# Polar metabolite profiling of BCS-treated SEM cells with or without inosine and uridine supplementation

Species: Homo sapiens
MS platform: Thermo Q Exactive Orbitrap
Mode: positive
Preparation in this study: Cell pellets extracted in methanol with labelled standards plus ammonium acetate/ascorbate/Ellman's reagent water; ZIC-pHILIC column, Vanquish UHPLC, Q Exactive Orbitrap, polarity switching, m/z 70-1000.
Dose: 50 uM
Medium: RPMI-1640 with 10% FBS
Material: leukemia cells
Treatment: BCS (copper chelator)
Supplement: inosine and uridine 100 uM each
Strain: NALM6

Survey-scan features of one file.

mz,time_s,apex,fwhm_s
217.070,318,1.0e5,17
72.044,320,6.5e5,43
134.081,320,2.3e5,22
128.107,320,1.0e5,12
815.633,320,1.0e5,14
291.252,320,7.9e4,28
114.055,320,7.4e4,9
102.051,321,2.0e5,13
120.061,321,1.8e5,25
196.060,321,1.0e5,29
179.064,321,9.9e4,6
337.329,321,8.3e4,6
770.601,321,8.3e4,14
103.039,321,8.2e4,16
362.156,321,7.6e4,12
141.066,322,4.5e5,29
532.384,322,3.1e5,175
244.093,322,1.9e5,22
420.319,322,1.3e5,47
217.118,322,1.0e5,46
218.102,322,8.7e4,20
159.076,323,3.4e5,22
771.569,323,7.7e4,8
250.109,324,1.7e5,13
119.085,324,1.3e5,32
576.004,324,9.4e4,15
326.253,324,8.8e4,21
74.024,324,8.4e4,20
312.126,324,7.3e4,6
306.098,325,8.3e5,16
305.102,325,2.0e5,15
162.112,325,1.1e5,16
396.198,325,9.7e4,32
794.566,325,7.9e4,9
129.102,326,5.5e5,30
288.088,326,2.1e5,14
521.083,326,1.6e5,18
104.059,326,1.5e5,35
85.028,326,1.3e5,46
144.102,326,9.3e4,18
